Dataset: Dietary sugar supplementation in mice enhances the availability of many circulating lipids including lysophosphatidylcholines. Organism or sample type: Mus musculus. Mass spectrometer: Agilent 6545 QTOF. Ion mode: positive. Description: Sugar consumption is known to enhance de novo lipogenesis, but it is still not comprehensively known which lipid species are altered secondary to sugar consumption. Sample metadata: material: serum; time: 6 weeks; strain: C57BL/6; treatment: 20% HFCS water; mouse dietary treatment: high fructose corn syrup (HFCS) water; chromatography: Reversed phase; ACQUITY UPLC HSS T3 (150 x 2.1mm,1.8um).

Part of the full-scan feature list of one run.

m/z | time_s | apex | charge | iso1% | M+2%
529.4 | 1530 | 6.3e2 | - | - | -
1003.0 | 1530 | 4.2e2 | - | - | -
1073.0 | 1531 | 3.7e2 | - | - | -
515.4 | 1533 | 1.3e3 | - | - | -
239.2 | 1535 | 5.3e2 | - | - | -
473.4 | 1535 | 3.6e2 | - | - | -
482.4 | 1536 | 4.0e2 | - | - | -
672.4 | 1536 | 3.7e2 | - | - | -
744.5 | 1536 | 3.6e2 | - | - | -
488.4 | 1538 | 4.2e2 | - | - | -
864.5 | 1539 | 3.8e2 | - | - | -
639.6 | 1543 | 3.6e2 | - | - | -
283.3 | 1543 | 1.3e3 | - | - | -
529.4 | 1544 | 6.5e2 | - | - | -
515.4 | 1544 | 1.1e3 | - | - | -
283.3 | 1547 | 1.1e3 | - | - | -
792.6 | 1547 | 4.0e2 | - | - | -
722.5 | 1547 | 3.4e2 | - | - | -
473.4 | 1550 | 4.1e2 | - | - | -
936.6 | 1550 | 3.4e2 | - | - | -
672.4 | 1551 | 4.1e2 | - | - | -
836.6 | 1551 | 3.4e2 | - | - | -
515.4 | 1552 | 1.3e3 | - | - | -
529.4 | 1552 | 6.6e2 | - | - | -
239.2 | 1553 | 3.5e2 | - | - | -
515.4 | 1556 | 1.3e3 | - | - | -
283.3 | 1557 | 1.2e3 | - | - | -
515.4 | 1561 | 1.5e3 | - | - | -
478.4 | 1561 | 4.1e2 | - | - | -
482.4 | 1561 | 3.4e2 | - | - | -
672.4 | 1562 | 3.3e2 | - | - | -
473.4 | 1565 | 3.7e2 | - | - | -
766.5 | 1566 | 3.4e2 | - | - | -
488.4 | 1567 | 4.5e2 | - | - | -
526.4 | 1572 | 3.5e2 | - | - | -
482.4 | 1573 | 3.5e2 | - | - | -
672.4 | 1574 | 4.6e2 | - | - | -
836.6 | 1575 | 4.4e2 | - | - | -
792.6 | 1575 | 3.8e2 | - | - | -
283.3 | 1575 | 9.5e2 | - | - | -
515.4 | 1578 | 1.6e3 | - | - | -
283.3 | 1578 | 1.1e3 | - | - | -
239.2 | 1587 | 5.3e2 | - | - | -
515.4 | 1588 | 1.3e3 | - | - | -
478.4 | 1588 | 3.7e2 | - | - | -
488.4 | 1590 | 3.7e2 | - | - | -
283.3 | 1595 | 1.1e3 | - | - | -
820.5 | 1595 | 3.4e2 | - | - | -
515.4 | 1597 | 1.3e3 | - | - | -
515.4 | 1599 | 1.4e3 | - | - | -
283.3 | 1600 | 9.4e2 | - | - | -
864.5 | 1601 | 3.3e2 | - | - | -
239.2 | 1602 | 5.0e2 | - | - | -
473.4 | 1602 | 4.2e2 | - | - | -
672.4 | 1603 | 4.5e2 | - | - | -
283.3 | 1605 | 1.1e3 | - | - | -
283.3 | 1611 | 8.8e2 | - | - | -
482.4 | 1611 | 3.8e2 | - | - | -
529.4 | 1614 | 6.6e2 | - | - | -
